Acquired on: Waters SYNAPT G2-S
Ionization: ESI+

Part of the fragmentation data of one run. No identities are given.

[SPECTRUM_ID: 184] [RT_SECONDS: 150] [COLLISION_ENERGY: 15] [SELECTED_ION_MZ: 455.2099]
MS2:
[135.005,451]
[141.967,999]
[145.034,370]
[156.888,306]
[167.036,500]
[171.870,333]
[199.040,419]
[217.883,322]
[225.127,306]
[238.971,516]
[244.166,387]
[252.048,354]
[258.114,387]
[273.042,306]
[275.816,322]
[283.106,354]
[287.144,370]
[345.254,644]
[349.788,338]
[357.172,338]
[368.042,467]
[373.267,806]
[374.170,644]
[398.286,451]
[413.359,419]
[420.254,500]
[432.673,338]
[455.209,709]

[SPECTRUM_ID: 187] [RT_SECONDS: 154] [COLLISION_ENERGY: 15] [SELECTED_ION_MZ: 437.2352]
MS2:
[114.094,13]
[131.031,12]
[159.010,9]
[162.089,7]
[170.113,9]
[176.983,8]
[223.042,10]
[235.007,12]
[238.853,9]
[278.134,7]
[299.792,7]
[302.075,16]
[304.716,9]
[309.788,9]
[313.149,12]
[322.774,12]
[322.835,8]
[323.126,7]
[324.185,23]
[339.340,7]
[340.308,10]
[341.304,8]
[345.149,13]
[351.278,13]
[375.798,11]
[412.950,15]
[419.771,8]
[437.235,999]

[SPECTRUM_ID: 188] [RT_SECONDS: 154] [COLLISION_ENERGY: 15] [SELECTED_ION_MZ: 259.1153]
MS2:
[96.936,42]
[111.891,46]
[118.945,42]
[120.080,201]
[125.979,98]
[126.023,89]
[130.975,100]
[137.168,47]
[139.006,45]
[146.941,59]
[147.929,45]
[149.093,55]
[152.034,56]
[157.900,50]
[158.065,78]
[176.109,53]
[176.884,67]
[186.129,50]
[203.802,39]
[203.862,78]
[209.048,89]
[231.078,53]
[259.115,999]

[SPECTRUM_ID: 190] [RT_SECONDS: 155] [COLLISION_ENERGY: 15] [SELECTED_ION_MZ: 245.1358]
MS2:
[82.980,285]
[103.056,999]
[130.066,731]
[130.910,696]
[132.905,482]
[140.064,500]
[145.017,464]
[147.900,373]
[147.904,268]
[147.911,303]
[148.911,517]
[149.087,482]
[149.891,375]
[149.908,283]
[155.202,606]
[156.890,303]
[159.980,874]
[165.920,820]
[172.132,714]
[175.040,928]
[176.145,320]
[178.943,749]
[189.049,606]
[190.090,446]
[216.026,696]
[227.104,339]
[231.055,500]
[238.841,285]

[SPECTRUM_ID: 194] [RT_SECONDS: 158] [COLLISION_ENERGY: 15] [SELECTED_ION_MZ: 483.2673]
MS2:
[482.265,999]
[483.268,470]

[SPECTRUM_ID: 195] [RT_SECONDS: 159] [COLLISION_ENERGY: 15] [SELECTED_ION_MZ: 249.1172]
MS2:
[56.966,94]
[100.991,208]
[116.907,104]
[117.059,229]
[129.862,83]
[132.902,337]
[133.910,132]
[133.953,90]
[134.921,82]
[142.056,101]
[145.016,73]
[148.914,90]
[149.907,999]
[150.914,208]
[151.913,111]
[159.069,132]
[161.063,132]
[167.915,291]
[168.923,73]
[174.071,135]
[185.926,111]
[189.047,239]
[190.933,205]
[196.086,90]
[205.091,243]
[208.131,208]
[233.069,149]
[249.115,215]

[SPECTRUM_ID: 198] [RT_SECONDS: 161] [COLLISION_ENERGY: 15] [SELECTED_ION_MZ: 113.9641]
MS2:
[55.321,999]
[58.434,618]

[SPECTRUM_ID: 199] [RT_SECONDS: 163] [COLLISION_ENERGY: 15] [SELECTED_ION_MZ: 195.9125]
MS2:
[85.948,488]
[100.940,349]
[113.959,391]
[113.963,399]
[117.935,999]
[120.952,813]
[131.084,349]
[141.069,441]
[144.031,976]
[171.091,534]
[173.991,372]

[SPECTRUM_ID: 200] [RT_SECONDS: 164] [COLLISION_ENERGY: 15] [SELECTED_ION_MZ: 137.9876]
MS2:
[96.961,999]

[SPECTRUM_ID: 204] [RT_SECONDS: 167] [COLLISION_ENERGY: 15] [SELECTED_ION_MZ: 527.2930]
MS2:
[526.292,999]
[526.363,5]
[527.293,555]

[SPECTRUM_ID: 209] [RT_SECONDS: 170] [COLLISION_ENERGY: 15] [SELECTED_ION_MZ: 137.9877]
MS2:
[62.190,333]
[86.278,355]
[93.297,888]
[96.609,577]
[98.961,999]
[98.984,511]
[109.051,466]

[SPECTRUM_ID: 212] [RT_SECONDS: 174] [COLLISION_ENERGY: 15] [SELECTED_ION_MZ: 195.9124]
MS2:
[72.938,370]
[79.034,298]
[102.032,242]
[115.964,564]
[118.920,382]
[120.056,483]
[121.069,258]
[126.044,419]
[128.066,822]
[129.049,270]
[132.134,322]
[138.954,483]
[138.964,999]
[152.079,596]
[166.984,435]
[183.083,387]

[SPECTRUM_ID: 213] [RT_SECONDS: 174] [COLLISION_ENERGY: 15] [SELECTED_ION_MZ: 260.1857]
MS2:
[81.068,223]
[96.086,322]
[106.087,210]
[106.140,226]
[109.893,333]
[133.914,999]
[139.007,408]
[140.911,473]
[141.060,236]
[147.095,290]
[156.903,719]
[162.902,193]
[171.992,150]
[174.066,161]
[178.969,150]
[203.864,226]
[215.082,290]
[218.070,301]
[222.875,204]
[256.218,398]

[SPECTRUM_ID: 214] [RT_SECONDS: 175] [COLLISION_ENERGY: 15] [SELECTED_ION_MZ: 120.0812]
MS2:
[58.439,703]
[92.540,592]
[112.415,999]

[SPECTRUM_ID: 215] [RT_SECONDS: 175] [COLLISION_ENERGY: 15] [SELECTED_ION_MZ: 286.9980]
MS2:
[74.006,47]
[76.001,27]
[109.012,26]
[120.011,72]
[122.008,51]
[124.022,69]
[135.014,164]
[136.021,145]
[136.024,57]
[139.974,59]
[153.977,47]
[154.974,21]
[160.099,24]
[165.979,62]
[166.985,77]
[167.993,999]
[168.996,175]
[169.989,97]
[170.997,30]
[188.042,21]
[192.871,45]
[196.079,25]
[197.951,112]
[199.960,37]
[199.965,124]
[201.959,35]
[205.789,70]
[233.141,31]

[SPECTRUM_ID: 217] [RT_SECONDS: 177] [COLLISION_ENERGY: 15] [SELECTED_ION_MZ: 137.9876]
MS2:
[83.023,658]
[96.960,853]
[98.963,999]
[100.958,512]
[134.886,731]

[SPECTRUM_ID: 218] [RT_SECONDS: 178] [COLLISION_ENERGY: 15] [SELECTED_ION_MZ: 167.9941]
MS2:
[66.968,999]
[99.946,987]
[156.083,856]

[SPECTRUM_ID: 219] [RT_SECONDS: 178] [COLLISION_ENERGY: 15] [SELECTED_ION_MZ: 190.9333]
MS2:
[93.060,957]
[104.959,425]
[106.062,553]
[129.934,489]
[146.060,999]
[150.095,489]
[175.096,340]

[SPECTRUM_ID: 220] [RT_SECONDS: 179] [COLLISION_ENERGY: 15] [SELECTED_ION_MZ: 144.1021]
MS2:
[83.960,333]
[112.023,511]
[144.103,999]

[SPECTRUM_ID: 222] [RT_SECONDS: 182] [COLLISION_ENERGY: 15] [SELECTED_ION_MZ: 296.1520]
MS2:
[72.937,435]
[123.997,871]
[138.049,430]
[141.862,794]
[149.909,717]
[167.047,487]
[167.101,999]
[168.924,435]
[172.859,384]
[175.899,538]
[180.984,666]
[181.022,487]
[185.928,484]
[188.011,563]
[202.870,487]
[203.095,692]
[216.860,384]
[227.889,948]
[241.074,563]
[255.931,509]

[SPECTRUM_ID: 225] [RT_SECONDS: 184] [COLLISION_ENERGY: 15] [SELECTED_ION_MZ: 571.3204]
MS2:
[570.318,999]
[571.320,531]

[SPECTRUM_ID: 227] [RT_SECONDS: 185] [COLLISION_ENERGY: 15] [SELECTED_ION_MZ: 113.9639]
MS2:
[63.418,999]

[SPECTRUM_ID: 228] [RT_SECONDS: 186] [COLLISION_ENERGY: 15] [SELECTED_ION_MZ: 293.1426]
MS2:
[63.041,773]
[80.051,202]
[84.958,294]
[91.040,274]
[100.993,749]
[112.027,250]
[137.028,999]
[145.019,761]
[163.841,190]
[175.091,367]
[178.081,274]
[183.082,678]
[196.083,345]
[205.100,369]
[208.123,345]
[211.893,321]
[219.821,333]
[220.773,214]
[233.065,285]
[233.129,476]
[235.076,369]
[236.088,226]
[236.736,202]
[249.091,464]
[275.079,500]
[275.087,357]
[277.091,250]
[293.142,285]

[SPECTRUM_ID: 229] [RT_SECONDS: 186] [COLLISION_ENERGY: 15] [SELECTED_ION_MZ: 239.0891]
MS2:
[83.073,999]
[103.054,369]
[105.071,304]
[118.042,500]
[119.086,478]
[122.998,739]
[135.870,456]
[149.055,413]
[156.893,912]
[178.901,739]
[180.925,413]
[196.088,652]
[214.009,413]

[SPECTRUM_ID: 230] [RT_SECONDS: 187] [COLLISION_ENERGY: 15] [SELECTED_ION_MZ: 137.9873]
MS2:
[96.961,999]
[98.961,449]
[121.104,449]

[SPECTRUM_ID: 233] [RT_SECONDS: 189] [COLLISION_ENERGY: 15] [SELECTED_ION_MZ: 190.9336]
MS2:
[107.048,577]
[114.088,538]
[115.944,999]
[138.988,577]
[163.041,730]

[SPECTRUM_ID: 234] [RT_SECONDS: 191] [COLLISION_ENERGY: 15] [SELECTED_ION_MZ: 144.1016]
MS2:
[89.025,999]
[89.041,980]
[104.046,327]
[115.055,439]
[118.063,423]

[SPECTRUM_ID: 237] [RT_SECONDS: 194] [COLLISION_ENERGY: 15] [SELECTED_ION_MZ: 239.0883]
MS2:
[72.936,543]
[107.015,279]
[117.061,353]
[132.902,220]
[140.986,294]
[146.846,292]
[151.952,264]
[152.902,999]
[156.892,838]
[195.032,426]
[222.184,338]

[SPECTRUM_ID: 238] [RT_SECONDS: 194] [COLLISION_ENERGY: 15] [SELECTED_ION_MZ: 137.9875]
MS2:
[91.053,482]
[97.961,540]
[99.966,999]

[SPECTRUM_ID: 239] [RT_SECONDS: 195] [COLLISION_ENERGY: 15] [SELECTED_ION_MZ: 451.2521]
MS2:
[190.053,88]
[209.012,64]
[210.761,100]
[219.084,70]
[225.950,72]
[228.160,97]
[234.014,85]
[241.060,94]
[244.971,64]
[245.045,67]
[251.813,124]
[282.150,70]
[305.767,64]
[310.909,73]
[314.107,61]
[317.849,142]
[318.064,67]
[319.777,70]
[333.782,73]
[333.789,70]
[339.838,67]
[340.798,70]
[348.902,61]
[389.913,79]
[391.183,85]
[420.199,61]
[434.191,67]
[451.252,999]

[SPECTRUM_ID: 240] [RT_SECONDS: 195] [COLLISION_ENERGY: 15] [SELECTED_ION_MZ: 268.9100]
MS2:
[66.925,280]
[77.040,471]
[122.019,320]
[133.914,559]
[135.004,280]
[150.911,639]
[155.859,999]
[156.887,320]
[156.959,839]
[197.882,819]
[198.928,340]
[198.981,799]
[208.903,619]
[210.881,440]
[212.154,380]

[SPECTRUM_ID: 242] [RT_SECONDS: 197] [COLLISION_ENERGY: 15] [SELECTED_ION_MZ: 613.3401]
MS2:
[613.340,999]
[613.394,5]

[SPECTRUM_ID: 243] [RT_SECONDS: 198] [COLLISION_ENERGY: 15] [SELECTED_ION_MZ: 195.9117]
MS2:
[67.959,588]
[72.937,279]
[107.050,543]
[113.944,264]
[113.965,455]
[121.076,323]
[164.006,999]

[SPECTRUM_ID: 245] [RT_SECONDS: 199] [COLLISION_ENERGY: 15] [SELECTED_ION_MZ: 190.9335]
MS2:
[79.019,150]
[96.962,250]
[107.048,430]
[111.042,190]
[115.058,160]
[122.968,999]
[135.046,400]
[152.066,430]

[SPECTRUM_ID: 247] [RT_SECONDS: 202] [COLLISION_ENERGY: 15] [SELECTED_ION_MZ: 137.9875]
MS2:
[53.554,867]
[55.656,634]
[84.654,734]
[87.149,467]
[96.071,930]
[96.962,967]
[98.964,567]
[101.556,700]
[115.534,567]
[118.330,800]
[127.297,999]

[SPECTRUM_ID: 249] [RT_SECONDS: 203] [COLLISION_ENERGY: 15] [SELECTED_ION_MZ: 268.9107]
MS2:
[81.071,456]
[82.957,348]
[116.932,999]
[133.105,542]
[134.959,348]
[140.875,434]
[151.058,565]
[155.860,673]
[167.918,456]
[170.089,413]
[187.118,456]
[198.930,977]
[199.083,543]
[205.129,475]
[212.037,391]
[250.911,500]

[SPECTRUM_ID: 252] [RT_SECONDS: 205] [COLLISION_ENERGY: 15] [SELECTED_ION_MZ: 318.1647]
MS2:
[97.076,563]
[120.079,636]
[134.906,381]
[145.088,490]
[147.171,490]
[149.908,527]
[156.889,363]
[173.052,327]
[179.984,418]
[181.062,636]
[186.915,272]
[194.149,363]
[196.792,291]
[200.096,418]
[203.873,272]
[214.797,359]
[218.845,436]
[218.916,999]
[219.851,381]
[227.886,563]
[233.112,291]
[257.077,908]
[269.899,545]
[278.839,345]
[282.759,599]
[301.115,454]
[307.290,672]
[310.277,327]

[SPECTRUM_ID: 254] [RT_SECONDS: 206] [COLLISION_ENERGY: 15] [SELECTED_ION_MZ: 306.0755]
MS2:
[96.045,48]
[99.027,56]
[112.899,56]
[123.949,59]
[134.085,89]
[140.108,56]
[151.037,67]
[173.038,80]
[173.124,129]
[181.208,51]
[192.869,86]
[198.929,56]
[209.874,999]
[210.874,97]
[212.873,64]
[217.854,62]
[219.032,86]
[220.809,67]
[227.882,91]
[240.156,89]
[247.089,51]
[250.174,51]
[250.900,212]
[265.127,70]
[265.820,62]
[268.909,65]
[268.917,55]
[298.094,70]

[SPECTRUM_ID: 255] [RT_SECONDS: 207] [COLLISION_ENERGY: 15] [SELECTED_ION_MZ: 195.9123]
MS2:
[72.935,320]
[84.081,340]
[107.078,400]
[111.965,397]
[113.940,380]
[113.967,999]
[118.922,420]
[130.063,420]

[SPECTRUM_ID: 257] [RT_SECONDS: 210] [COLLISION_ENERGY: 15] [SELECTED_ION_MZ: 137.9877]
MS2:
[93.070,693]
[98.123,441]
[132.242,999]

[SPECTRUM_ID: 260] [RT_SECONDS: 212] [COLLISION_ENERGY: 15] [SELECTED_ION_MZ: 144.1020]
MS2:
[87.045,999]
[100.075,666]
[105.225,488]
[144.105,593]

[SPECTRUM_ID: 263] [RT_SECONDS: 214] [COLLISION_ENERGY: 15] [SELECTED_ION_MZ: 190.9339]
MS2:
[65.039,510]
[72.961,283]
[74.098,491]
[107.960,321]
[110.973,453]
[122.972,453]
[134.895,397]
[135.044,999]
[138.982,453]
[146.060,321]
[151.107,604]

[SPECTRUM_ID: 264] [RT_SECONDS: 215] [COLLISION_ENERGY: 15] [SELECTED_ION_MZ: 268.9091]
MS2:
[84.012,257]
[93.014,242]
[96.938,419]
[132.903,516]
[148.919,258]
[149.909,226]
[153.024,999]
[154.027,725]
[162.921,258]
[167.082,370]
[168.937,564]
[170.079,660]
[178.078,354]
[182.920,306]
[185.880,438]
[185.886,425]
[189.052,370]
[191.032,396]
[191.037,410]
[192.874,612]
[199.086,338]
[199.932,935]
[211.054,532]
[212.928,806]
[224.107,612]
[228.050,306]
[228.064,354]
[231.057,322]

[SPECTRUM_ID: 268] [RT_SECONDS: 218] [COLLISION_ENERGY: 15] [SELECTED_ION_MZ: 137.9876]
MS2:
[67.050,577]
[80.749,358]
[96.961,999]

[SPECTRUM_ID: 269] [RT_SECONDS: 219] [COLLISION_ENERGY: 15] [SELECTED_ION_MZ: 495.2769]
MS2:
[86.096,343]
[95.084,791]
[97.101,645]
[114.066,350]
[115.086,644]
[181.900,749]
[190.931,416]
[201.935,333]
[228.148,708]
[237.005,853]
[240.012,749]
[250.136,375]
[257.820,312]
[291.708,395]
[315.974,500]
[318.655,458]
[333.814,749]
[337.861,333]
[355.052,479]
[361.787,603]
[396.701,333]
[408.911,999]
[411.763,500]
[445.128,728]
[454.012,395]
[466.785,354]

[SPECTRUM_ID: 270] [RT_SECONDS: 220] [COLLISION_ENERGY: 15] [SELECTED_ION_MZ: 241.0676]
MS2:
[84.958,792]
[113.109,633]
[118.064,833]
[132.905,628]
[133.904,466]
[135.908,833]
[142.868,633]
[151.926,633]
[158.907,966]
[162.939,566]
[172.085,599]
[173.090,999]
[211.088,599]
[217.090,466]
[223.888,500]

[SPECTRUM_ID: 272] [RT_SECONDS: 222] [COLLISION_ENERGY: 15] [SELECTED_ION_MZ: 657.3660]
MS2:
[190.804,7]
[240.775,7]
[297.228,15]
[359.077,8]
[359.654,10]
[391.312,15]
[430.695,7]
[460.177,8]
[467.376,6]
[476.441,8]
[511.207,8]
[514.354,10]
[518.320,7]
[520.251,10]
[529.136,6]
[532.656,7]
[541.672,9]
[551.509,7]
[552.203,10]
[564.601,15]
[566.371,8]
[575.602,12]
[599.859,6]
[606.648,13]
[609.459,8]
[615.934,15]
[655.478,7]
[657.366,999]

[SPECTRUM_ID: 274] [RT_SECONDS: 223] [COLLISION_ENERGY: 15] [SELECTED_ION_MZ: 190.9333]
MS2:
[77.038,826]
[88.956,327]
[107.050,999]
[117.056,788]
[132.904,269]
[134.032,401]
[135.043,436]
[152.900,307]

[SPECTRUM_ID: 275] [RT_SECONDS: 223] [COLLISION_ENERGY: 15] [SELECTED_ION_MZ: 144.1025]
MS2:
[139.534,319]
[142.071,258]
[144.102,999]

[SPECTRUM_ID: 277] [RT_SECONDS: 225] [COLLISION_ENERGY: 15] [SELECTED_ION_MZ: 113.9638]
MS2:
[51.136,681]
[53.811,999]
[93.505,726]

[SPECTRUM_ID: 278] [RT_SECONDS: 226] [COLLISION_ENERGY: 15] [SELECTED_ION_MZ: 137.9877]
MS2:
[92.051,279]
[94.993,264]
[96.080,602]
[97.964,309]
[98.963,999]
